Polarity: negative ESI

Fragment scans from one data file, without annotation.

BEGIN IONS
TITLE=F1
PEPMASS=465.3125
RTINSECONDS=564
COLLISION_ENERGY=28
61.987 8
74.024 43
116.050 11
150.988 8
203.082 60
204.085 8
318.244 12
336.254 17
465.311 100
END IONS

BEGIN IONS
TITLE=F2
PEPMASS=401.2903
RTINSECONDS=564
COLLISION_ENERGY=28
73.029 62
131.016 100
132.017 13
150.988 65
164.071 20
327.236 16
381.283 15
382.286 14
END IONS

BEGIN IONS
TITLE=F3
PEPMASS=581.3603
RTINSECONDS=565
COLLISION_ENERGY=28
61.987 16
100.003 14
174.092 30
235.206 21
257.166 11
261.223 11
279.197 23
299.176 100
300.180 19
305.213 12
456.276 12
482.309 25
537.373 42
538.375 10
539.330 27
581.355 73
END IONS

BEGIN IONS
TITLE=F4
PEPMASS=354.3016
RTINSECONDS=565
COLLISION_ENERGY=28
88.039 3
102.055 6
114.055 23
115.059 3
116.071 97
117.074 5
310.311 10
352.286 6
354.302 100
END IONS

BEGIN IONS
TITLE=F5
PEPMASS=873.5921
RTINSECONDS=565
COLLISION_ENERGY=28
96.959 3
97.063 3
97.070 4
481.299 3
871.576 3
873.593 100
END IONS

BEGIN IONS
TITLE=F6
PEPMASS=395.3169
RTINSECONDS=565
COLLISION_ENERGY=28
157.097 12
349.311 18
350.315 7
395.318 100
END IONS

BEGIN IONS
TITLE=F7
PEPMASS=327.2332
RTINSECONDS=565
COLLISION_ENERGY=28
74.990 27
93.000 21
283.243 33
325.256 71
327.233 100
END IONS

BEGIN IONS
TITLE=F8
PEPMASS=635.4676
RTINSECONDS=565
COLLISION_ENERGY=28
61.987 100
END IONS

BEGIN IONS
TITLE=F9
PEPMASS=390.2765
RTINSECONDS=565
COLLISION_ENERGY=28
93.000 95
345.282 100
END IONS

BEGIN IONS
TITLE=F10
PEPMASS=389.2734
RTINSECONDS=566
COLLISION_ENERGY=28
91.054 4
147.044 26
164.071 100
165.074 9
240.233 21
252.233 5
END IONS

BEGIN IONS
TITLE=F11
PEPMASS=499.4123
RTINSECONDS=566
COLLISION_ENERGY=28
61.987 34
453.409 100
END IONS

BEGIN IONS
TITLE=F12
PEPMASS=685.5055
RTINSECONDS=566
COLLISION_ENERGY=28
295.227 6
313.238 27
314.241 5
371.259 10
389.270 32
390.273 6
685.505 100
END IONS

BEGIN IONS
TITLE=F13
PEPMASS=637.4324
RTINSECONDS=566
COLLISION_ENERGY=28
61.987 100
637.431 33
END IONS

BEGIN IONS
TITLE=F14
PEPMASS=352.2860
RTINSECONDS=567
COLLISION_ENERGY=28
88.039 8
102.055 7
114.055 100
115.058 5
116.071 77
310.312 9
352.286 50
END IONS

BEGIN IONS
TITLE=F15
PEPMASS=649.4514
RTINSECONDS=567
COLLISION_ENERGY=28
61.987 5
65.052 3
193.159 4
211.170 8
275.169 6
373.275 18
374.278 4
389.270 7
543.404 3
585.452 49
586.456 17
587.459 2
649.451 100
END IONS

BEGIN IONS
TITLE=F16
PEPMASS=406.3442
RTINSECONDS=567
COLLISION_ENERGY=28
93.000 12
325.257 5
343.268 7
389.254 5
406.344 100
END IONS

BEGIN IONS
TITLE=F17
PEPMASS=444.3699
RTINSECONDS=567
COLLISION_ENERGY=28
135.044 100
179.093 39
398.364 33
END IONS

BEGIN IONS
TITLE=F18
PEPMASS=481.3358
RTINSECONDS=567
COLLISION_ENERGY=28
96.959 22
98.955 1
479.315 3
479.359 6
481.336 100
END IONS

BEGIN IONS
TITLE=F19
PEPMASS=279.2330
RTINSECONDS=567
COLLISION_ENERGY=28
279.233 100
END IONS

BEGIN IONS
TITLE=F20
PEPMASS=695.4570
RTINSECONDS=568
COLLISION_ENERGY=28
61.987 30
211.170 11
275.169 29
373.275 11
585.453 25
586.458 10
649.450 100
650.454 43
END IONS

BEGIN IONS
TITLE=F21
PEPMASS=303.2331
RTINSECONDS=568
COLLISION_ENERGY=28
259.244 10
261.222 14
303.232 100
END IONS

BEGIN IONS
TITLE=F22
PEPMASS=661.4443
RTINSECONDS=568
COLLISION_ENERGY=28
61.987 3
136.076 53
137.079 4
148.076 3
174.092 5
188.107 4
218.154 4
261.161 100
262.164 14
305.151 26
306.154 4
END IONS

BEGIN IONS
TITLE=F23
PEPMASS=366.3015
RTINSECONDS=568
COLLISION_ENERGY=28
102.055 100
366.302 81
END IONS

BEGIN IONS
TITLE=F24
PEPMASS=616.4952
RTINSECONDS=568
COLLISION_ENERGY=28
59.013 16
61.987 100
616.495 54
END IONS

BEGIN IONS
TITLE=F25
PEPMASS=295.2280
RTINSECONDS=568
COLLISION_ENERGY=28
71.049 23
239.238 19
251.238 55
253.253 93
279.233 15
293.249 100
295.228 83
END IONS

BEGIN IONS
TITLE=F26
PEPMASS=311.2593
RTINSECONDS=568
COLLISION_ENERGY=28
265.254 26
267.269 15
311.259 100
END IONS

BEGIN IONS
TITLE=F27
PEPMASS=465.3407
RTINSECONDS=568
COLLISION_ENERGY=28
96.959 100
END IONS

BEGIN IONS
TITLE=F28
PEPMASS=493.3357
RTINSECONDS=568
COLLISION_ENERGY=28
54.928 1
79.956 1
96.959 20
98.955 1
491.320 6
493.336 100
END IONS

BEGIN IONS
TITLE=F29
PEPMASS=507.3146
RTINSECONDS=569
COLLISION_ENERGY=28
56.370 4
96.959 4
507.315 100
END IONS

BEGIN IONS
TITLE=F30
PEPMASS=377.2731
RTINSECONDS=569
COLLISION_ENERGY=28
88.039 100
END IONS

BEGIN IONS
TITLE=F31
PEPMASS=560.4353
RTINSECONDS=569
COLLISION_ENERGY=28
79.956 1
80.964 1
96.959 1
333.210 2
350.236 1
493.335 1
558.420 1
560.435 100
END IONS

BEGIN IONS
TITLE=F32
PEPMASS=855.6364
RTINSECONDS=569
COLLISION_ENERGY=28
855.636 100
END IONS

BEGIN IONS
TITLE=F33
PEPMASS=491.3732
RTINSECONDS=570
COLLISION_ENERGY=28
61.987 100
491.380 7
END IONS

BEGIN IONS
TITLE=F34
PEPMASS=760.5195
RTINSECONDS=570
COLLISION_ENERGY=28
462.268 12
464.284 6
478.263 6
480.279 20
481.281 5
758.502 9
760.519 100
END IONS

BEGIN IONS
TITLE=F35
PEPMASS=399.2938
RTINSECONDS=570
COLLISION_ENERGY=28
73.029 46
91.021 5
93.000 5
129.037 7
131.016 98
149.027 7
325.256 5
327.236 17
328.239 5
381.283 100
382.286 26
397.333 20
399.297 5
END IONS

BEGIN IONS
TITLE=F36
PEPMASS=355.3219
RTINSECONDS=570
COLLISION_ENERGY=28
88.039 3
102.055 5
116.071 23
282.280 3
310.312 2
355.322 100
END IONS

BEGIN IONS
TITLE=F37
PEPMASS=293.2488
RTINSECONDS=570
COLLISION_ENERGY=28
293.249 100
END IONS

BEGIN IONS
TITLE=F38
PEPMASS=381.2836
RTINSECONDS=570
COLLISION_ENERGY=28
74.990 5
88.040 6
91.021 7
93.000 5
101.042 3
129.037 12
131.016 15
239.238 9
325.257 9
381.283 100
END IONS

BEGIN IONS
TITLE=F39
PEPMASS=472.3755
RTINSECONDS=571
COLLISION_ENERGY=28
61.987 100
END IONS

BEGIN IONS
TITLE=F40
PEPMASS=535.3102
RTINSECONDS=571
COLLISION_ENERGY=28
79.956 3
96.959 11
151.006 5
533.293 1
535.310 100
END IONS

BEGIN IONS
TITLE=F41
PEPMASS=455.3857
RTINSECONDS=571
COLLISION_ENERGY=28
454.391 100
END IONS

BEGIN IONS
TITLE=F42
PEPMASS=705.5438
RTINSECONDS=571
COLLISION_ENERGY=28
61.987 100
86.024 4
320.260 5
338.270 7
641.528 3
659.537 30
660.541 13
661.545 2
705.551 5
END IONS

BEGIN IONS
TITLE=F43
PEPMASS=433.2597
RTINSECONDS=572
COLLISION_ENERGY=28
108.021 3
109.029 10
153.019 100
154.022 7
433.259 19
END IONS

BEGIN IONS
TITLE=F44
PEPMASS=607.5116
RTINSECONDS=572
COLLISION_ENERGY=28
67.499 2
67.503 4
325.256 5
607.512 100
END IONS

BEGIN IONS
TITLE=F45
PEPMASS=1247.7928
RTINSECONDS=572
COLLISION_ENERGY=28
152.995 8
171.138 10
185.154 29
186.157 2
199.170 4
213.185 12
214.189 1
227.201 94
228.205 10
241.217 35
242.220 4
255.233 2
321.147 2
623.393 100
624.396 26
625.398 2
END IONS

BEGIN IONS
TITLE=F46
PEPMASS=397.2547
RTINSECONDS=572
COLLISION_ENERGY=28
73.029 38
131.016 80
381.284 100
END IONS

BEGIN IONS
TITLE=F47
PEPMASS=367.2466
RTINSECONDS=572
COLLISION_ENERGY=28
253.253 23
299.259 100
300.262 17
367.247 29
END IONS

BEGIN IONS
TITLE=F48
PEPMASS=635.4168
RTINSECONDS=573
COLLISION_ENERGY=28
61.987 100
END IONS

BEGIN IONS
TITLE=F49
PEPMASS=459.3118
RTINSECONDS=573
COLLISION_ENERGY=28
51.036 4
152.047 3
164.047 9
196.037 4
423.290 3
441.301 12
442.304 4
457.337 3
459.312 100
END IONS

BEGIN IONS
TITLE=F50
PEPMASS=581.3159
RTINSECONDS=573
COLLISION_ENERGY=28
96.959 11
535.310 100
536.311 28
537.314 16
END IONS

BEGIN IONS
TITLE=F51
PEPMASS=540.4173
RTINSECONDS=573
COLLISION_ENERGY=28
111.019 10
274.157 8
363.338 15
448.355 7
449.362 6
497.411 7
540.417 100
END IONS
